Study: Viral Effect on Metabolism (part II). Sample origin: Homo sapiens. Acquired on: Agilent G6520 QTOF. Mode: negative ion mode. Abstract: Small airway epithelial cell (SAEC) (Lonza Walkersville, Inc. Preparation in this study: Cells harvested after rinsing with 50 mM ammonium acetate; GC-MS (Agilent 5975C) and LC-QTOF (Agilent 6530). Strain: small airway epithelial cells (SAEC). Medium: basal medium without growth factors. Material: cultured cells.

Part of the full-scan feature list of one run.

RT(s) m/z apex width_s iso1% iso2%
1662 276.052 1.2e3 21 - -
1663 253.217 2.1e3 216 - -
1663 337.235 1.8e3 22 - -
1663 1177.238 1.7e3 7 - -
1663 325.186 1.4e3 38 - -
1663 318.148 1.3e3 302 - -
1663 969.000 1.1e3 26 - -
1663 691.974 1.0e3 13 - -
1663 183.004 1.0e3 5 - -
1664 255.021 1.2e3 7 - -
1664 288.911 1.2e3 28 - -
1665 210.923 1.7e3 40 - -
1665 269.245 1.1e3 22 - -
1666 450.311 1.0e3 8 - -
1667 214.914 1.1e3 21 - -
1668 262.075 1.6e3 63 - -
1668 215.036 1.2e3 28 - -
1668 487.287 1.0e3 12 - -
1669 312.987 2.8e3 317 - -
1669 191.020 2.2e3 133 - -
1669 173.078 1.0e3 111 - -
1669 297.153 1.0e3 11 - -
1670 347.211 1.4e3 94 - -
1670 261.126 1.3e3 63 - -
1670 446.270 1.1e3 9 - -
1671 309.004 1.0e3 22 - -
1671 297.026 1.0e3 23 - -
1672 327.015 2.5e3 248 - -
1672 351.094 2.4e3 382 - -
1672 460.301 1.1e3 28 - -
1673 248.047 1.4e3 25 - -
1673 254.022 1.3e3 63 - -
1675 180.995 1.7e3 16 - -
1675 293.176 1.3e3 9 - -
1676 344.997 1.7e3 62 - -
1676 237.092 1.4e3 39 - -
1677 306.075 1.1e3 70 - -
1678 352.855 1.0e3 44 - -
1678 261.128 1.0e3 9 - -
1679 271.081 1.9e3 52 - -
1679 489.300 1.3e3 15 - -
1680 195.035 1.5e3 63 - -
1682 592.330 1.1e3 83 - -
1682 183.006 1.0e3 16 - -
1683 463.292 1.3e3 8 - -
1684 255.024 1.5e3 18 - -
1684 404.231 1.0e3 54 - -
1684 489.293 9.8e2 13 - -
1685 457.292 1.1e3 11 - -
1686 310.901 1.6e3 89 - -
1686 475.302 1.3e3 33 - -
1687 473.284 1.7e3 54 - -
1687 423.092 1.1e3 85 - -
1687 225.075 1.0e3 8 - -
1688 383.117 1.1e3 42 - -
1688 326.019 1.0e3 10 - -
1689 195.033 1.3e3 10 - -
1689 263.104 1.1e3 14 - -
1689 460.304 1.0e3 9 - -
1690 463.287 1.4e3 8 - -
1690 476.320 1.2e3 12 - -
1690 210.969 1.0e3 8 - -
1690 119.136 1.0e3 53 - -
1691 194.906 1.6e3 24 - -
1693 186.974 2.0e3 111 - -
1693 129.092 1.1e3 80 - -
1693 402.993 1.0e3 35 - -
1694 276.049 1.1e3 24 - -
1694 583.337 9.9e2 21 - -
1697 234.051 1.1e3 5 - -
1698 255.026 1.2e3 41 - -
1701 210.923 1.8e3 36 - -
1701 268.155 1.1e3 45 - -
1702 307.011 1.9e3 66 - -
1702 215.035 1.4e3 41 - -
1703 262.072 1.2e3 9 - -
1704 194.938 2.0e3 36 - -
1704 194.058 1.1e3 45 - -
1704 583.349 9.9e2 18 - -
1706 461.290 1.7e3 83 - -
1706 494.966 1.1e3 11 - -
1707 609.360 1.2e3 12 - -
1708 475.298 1.3e3 39 - -
1708 476.322 1.0e3 23 - -
1708 293.177 9.9e2 37 - -
1709 344.998 1.8e3 25 - -
1709 234.926 1.4e3 18 - -
1710 334.143 1.1e3 78 - -
1711 307.013 1.6e3 20 - -
1711 326.022 1.1e3 88 - -
1711 487.282 9.9e2 38 - -
1712 194.982 1.3e3 15 - -
1713 180.993 2.2e3 48 - -
1713 352.035 1.1e3 59 - -
1713 254.139 9.9e2 68 - -
1714 274.053 2.7e3 155 - -
1714 448.264 1.5e3 32 - -
1714 325.184 1.1e3 76 - -
1716 271.030 2.0e3 8 - -
1716 248.050 1.5e3 80 - -
1717 365.246 1.2e3 19 - -
1717 356.996 1.2e3 9 - -
1718 230.990 3.2e3 69 - -
1720 463.287 1.2e3 32 - -
1723 194.937 2.0e3 9 - -
1724 311.169 1.3e3 9 - -
1724 316.062 1.0e3 122 - -
1725 202.054 2.0e3 246 - -
1726 262.074 1.5e3 62 - -
1726 326.019 1.2e3 20 - -
1726 269.245 1.1e3 26 - -
1728 275.106 2.3e3 465 - -
1729 271.082 2.2e3 60 - -
1729 263.042 2.0e3 53 - -
1729 233.924 1.5e3 88 - -
1729 255.025 1.4e3 31 - -
1729 463.297 1.1e3 8 - -
1729 268.156 1.1e3 18 - -
1730 248.047 1.4e3 10 - -
1730 608.383 1.0e3 9 - -
1731 271.027 1.9e3 28 - -
1732 391.239 1.0e3 34 - -
1733 307.009 1.8e3 27 - -
1733 288.910 1.3e3 70 - -
1733 263.101 1.0e3 15 - -
1734 297.153 9.9e2 42 - -
1735 237.091 1.5e3 89 - -
1735 234.923 1.4e3 43 - -
1737 215.036 1.6e3 83 - -
1738 286.912 2.8e3 136 - -
1739 435.276 1.2e3 11 - -
1739 254.021 1.2e3 15 - -
1739 261.125 1.0e3 24 - -
1741 210.926 1.9e3 57 - -
1742 248.051 1.4e3 9 - -
1743 263.040 2.0e3 7 - -
1746 352.039 1.1e3 25 - -
1746 334.145 1.0e3 17 - -
1748 116.073 1.5e3 200 - -
1748 262.076 1.1e3 11 - -
1749 194.937 2.0e3 70 - -
1749 276.050 1.2e3 119 - -
1749 145.033 1.1e3 11 - -
1750 311.168 1.4e3 215 - -
1751 473.284 1.2e3 44 - -
1752 344.991 2.0e3 24 - -
1752 286.048 1.3e3 83 - -
1753 291.102 1.3e3 13 - -
1754 476.326 1.1e3 9 - -
1754 402.994 1.0e3 65 - -
1755 286.102 1.7e3 170 - -
1755 356.995 1.1e3 39 - -
1756 448.263 1.2e3 9 - -
1757 310.902 1.3e3 146 - -
1758 325.186 1.0e3 17 - -
1759 475.298 1.2e3 67 - -
1759 326.021 1.1e3 115 - -
1759 435.277 1.1e3 7 - -
1759 463.287 9.8e2 41 - -
1760 459.304 1.3e3 9 - -
1761 248.051 1.4e3 6 - -
1761 383.121 9.9e2 29 - -
1762 1034.998 1.3e3 12 - -
1762 391.240 1.0e3 14 - -
1764 210.923 1.7e3 9 - -
1765 234.049 1.2e3 44 - -
1765 391.238 9.9e2 27 - -
1766 271.027 1.7e3 4 31 -
1766 248.047 1.7e3 12 - -
1766 430.971 1.3e3 9 - -
1767 194.055 1.1e3 7 - -
1768 337.235 1.5e3 132 - -
1768 195.036 1.3e3 52 - -
1768 261.127 1.1e3 44 - -
1769 530.965 1.0e3 141 - -
1770 263.042 2.3e3 60 - -
1770 266.152 9.8e2 19 - -
1771 225.078 2.0e3 88 - -
1771 345.088 1.6e3 106 - -
1771 263.102 1.2e3 28 - -
1773 291.102 1.7e3 8 - -
1776 291.100 1.5e3 19 - -
1776 119.136 1.1e3 23 - -
1778 609.353 1.1e3 15 - -
1780 365.109 1.4e3 72 - -
1780 449.287 1.3e3 59 - -
1781 194.986 1.3e3 14 - -
1782 435.279 1.0e3 73 - -
1783 254.022 1.2e3 43 - -
1787 116.999 1.0e3 111 - -
1788 365.248 1.0e3 22 - -
1790 262.072 1.3e3 12 - -
1790 325.184 1.3e3 41 - -
1791 344.987 1.9e3 27 - -
1791 448.263 1.4e3 43 - -
1791 435.275 1.0e3 8 - -
1792 263.046 2.1e3 12 - -
1792 248.051 1.6e3 28 - -
1792 262.075 1.6e3 41 - -
1792 461.289 1.3e3 63 - -
1792 316.062 1.0e3 51 - -
1793 263.102 1.1e3 9 - -
1793 194.906 1.1e3 6 - -
1794 271.025 1.9e3 9 - -
1794 156.951 1.4e3 12 - -
1795 210.926 1.7e3 70 - -
1795 156.949 1.6e3 44 - -
1795 266.151 9.8e2 55 - -
1797 196.994 1.5e3 71 - -
1798 248.048 1.7e3 17 - -
1798 288.911 1.2e3 24 - -
1798 297.150 1.0e3 7 - -
1799 271.024 1.6e3 12 - -
1800 309.009 1.1e3 16 - -
1801 194.935 1.7e3 6 - -
1802 344.993 1.8e3 31 - -
1804 269.044 1.2e3 29 - -
1805 473.287 1.1e3 38 - -
1806 194.938 1.7e3 11 - -
1807 194.984 1.0e3 41 - -
1808 390.251 1.4e3 56 - -
1808 117.000 1.3e3 80 - -
1808 475.304 1.1e3 9 - -
1809 307.009 2.0e3 18 - -
1810 186.974 1.3e3 112 - -
1810 448.260 9.9e2 5 - -
1812 345.088 1.7e3 126 - -
1813 309.006 1.0e3 15 - -
1813 254.022 9.8e2 33 - -
1814 271.024 1.5e3 8 - -
1814 248.053 1.4e3 8 - -
1814 414.252 1.4e3 192 - -
1814 183.007 1.2e3 87 - -
1814 605.997 1.1e3 286 - -
1814 145.032 1.0e3 11 - -
1815 262.072 1.0e3 7 - -
1817 194.056 1.1e3 63 - -
1819 263.041 2.5e3 36 - -
1819 263.101 1.1e3 25 - -
1819 286.047 1.0e3 28 - -
1820 248.049 1.5e3 9 - -
1821 288.910 1.2e3 48 - -
1821 233.925 1.1e3 54 - -
1822 336.900 1.1e3 23 - -
1822 304.168 9.9e2 55 - -
1823 325.183 1.2e3 21 - -
1823 365.258 1.1e3 20 - -
1823 275.219 9.9e2 7 - -
1824 286.101 1.8e3 37 - -
1825 449.289 1.0e3 8 - -
1826 194.939 1.7e3 12 - -
1826 459.311 1.1e3 22 - -
1826 473.284 1.0e3 26 - -
1828 432.266 1.6e3 27 - -
1830 248.053 1.5e3 8 - -
1830 448.266 1.1e3 27 - -
1831 316.062 1.1e3 32 - -
1832 341.029 1.6e3 88 29 -
1832 191.022 1.3e3 12 - -
1833 262.075 1.5e3 18 - -
1835 230.990 3.0e3 36 - -
1836 234.048 1.2e3 63 - -
1837 156.948 1.4e3 4 - -
1839 608.382 1.2e3 17 - -
1842 307.012 2.0e3 90 - -
1843 297.152 1.1e3 140 - -
1844 248.049 1.8e3 28 - -
1844 269.247 1.0e3 24 - -
1845 119.135 1.1e3 112 - -
1846 262.074 1.5e3 29 - -
1848 325.184 1.4e3 33 - -
1849 195.037 1.2e3 39 - -
1850 156.952 1.3e3 10 - -
1850 263.102 1.1e3 27 - -
1850 706.993 1.0e3 280 - -
1853 344.993 1.4e3 15 - -
1856 365.108 1.5e3 120 - -
1856 191.020 1.0e3 33 - -
1857 365.257 1.1e3 20 - -
1858 263.043 2.1e3 16 - -
1858 183.009 1.4e3 27 - -
1859 237.091 1.4e3 123 - -
1859 448.263 1.3e3 21 - -
1860 248.053 1.4e3 19 - -
1860 132.999 1.3e3 20 - -
1861 594.962 1.7e3 253 - -
1861 156.948 1.2e3 23 - -
1862 344.991 1.3e3 22 - -
1862 233.922 1.2e3 18 - -
1863 430.973 1.4e3 28 - -
1863 286.047 1.1e3 43 - -
1863 269.043 1.0e3 7 - -
1864 325.183 1.1e3 17 - -
1866 271.022 1.8e3 36 - -
1867 288.909 1.3e3 72 - -
1867 352.040 1.1e3 12 - -
1867 195.036 1.1e3 10 - -
1868 194.057 1.1e3 65 - -
1869 220.065 1.5e3 70 - -
1869 461.289 1.1e3 48 - -
1870 530.965 1.1e3 165 - -
1871 341.028 1.8e3 80 - -
1871 271.019 1.4e3 4 - -
1872 448.267 1.1e3 10 - -
1874 291.105 1.4e3 19 - -
1877 138.941 2.0e3 251 - -
1877 196.997 1.1e3 15 - -
1878 210.925 1.7e3 27 - -
1878 276.050 1.2e3 33 - -
1880 327.016 1.9e3 62 - -
1880 286.049 1.1e3 21 - -
1882 269.247 1.1e3 50 - -
1883 194.936 1.7e3 52 - -
1883 262.074 1.4e3 120 - -
1884 253.216 2.0e3 36 - -
1884 336.897 1.1e3 91 - -
1885 291.102 1.6e3 33 - -
1886 234.049 1.4e3 31 - -
1886 325.184 1.2e3 26 - -
1887 186.976 1.0e3 21 - -
1888 225.080 2.2e3 196 - -
1889 244.987 1.2e3 11 - -
1891 286.102 1.8e3 45 - -
1892 195.039 1.2e3 41 - -
1893 234.047 1.2e3 11 - -
1893 448.261 1.1e3 28 - -
1894 204.913 1.3e3 61 - -
1894 135.971 1.2e3 118 - -
1897 407.279 1.4e3 69 - -
1899 196.998 1.2e3 10 - -
1899 365.256 1.0e3 9 - -
1900 344.994 1.3e3 18 - -
1900 352.035 1.1e3 81 - -
1901 881.018 1.0e3 5 - -
1903 230.990 2.9e3 102 - -
1904 194.937 1.7e3 53 - -
1906 307.016 1.4e3 6 - -
1907 291.100 1.7e3 36 - -
1907 194.985 1.4e3 75 - -
1907 344.986 1.2e3 9 - -
1909 215.036 2.0e3 118 - -
1909 145.034 1.2e3 16 - -
1909 112.985 1.1e3 69 - -
1910 210.923 1.5e3 19 - -
1910 119.136 1.2e3 24 - -
1911 286.104 1.7e3 9 - -
1911 271.024 1.5e3 7 - -
1912 196.995 1.1e3 17 - -
1915 341.031 1.4e3 8 - -
1915 234.048 1.4e3 59 - -
1916 307.011 1.8e3 30 - -
1916 271.017 1.4e3 17 - -
1917 327.013 1.9e3 6 - -
1917 448.265 9.8e2 11 - -
1918 365.259 1.1e3 17 - -
1919 352.038 1.0e3 15 - -
1920 248.049 1.6e3 45 - -
1922 183.008 1.2e3 82 - -
1922 234.924 1.0e3 24 - -
1923 253.216 1.8e3 30 - -
1924 265.147 2.1e3 13 - -
1924 263.100 1.1e3 18 - -
1925 580.962 9.9e2 135 - -
1927 271.019 1.3e3 19 - -
1930 325.184 1.2e3 59 - -
1931 261.057 2.1e3 160 - -
1931 334.143 1.3e3 50 - -
1931 269.246 1.2e3 24 - -
1933 258.921 1.7e3 102 - -
1934 292.891 1.4e3 42 - -
1934 352.034 1.0e3 9 - -
1936 263.042 2.2e3 35 - -
1937 271.083 2.6e3 213 - -
1937 248.053 1.7e3 12 - -
1938 318.148 1.1e3 18 - -
1938 156.948 1.1e3 13 - -
1939 250.033 1.0e3 17 - -
1940 286.102 1.8e3 58 - -
1942 365.262 1.1e3 35 - -
1942 263.105 1.0e3 12 - -
1943 447.275 1.1e3 15 - -
1943 448.263 1.0e3 37 - -
1944 210.927 1.4e3 15 - -
1944 334.141 1.1e3 9 - -
1945 263.098 9.9e2 10 - -
1948 194.935 1.3e3 10 - -
1949 271.018 1.2e3 9 - -
1950 210.923 1.3e3 7 - -
1950 291.103 1.2e3 11 - -
1951 276.051 1.2e3 27 - -
1952 253.217 2.0e3 50 - -
1952 237.091 1.2e3 80 - -
1952 316.063 1.2e3 101 - -
1954 194.056 1.1e3 68 - -
1954 286.046 1.0e3 40 - -
1955 261.126 1.0e3 19 - -
1957 230.989 2.8e3 4 - -
1958 194.059 9.9e2 7 - -
1959 307.013 2.0e3 24 - -
1959 194.938 1.5e3 34 - -
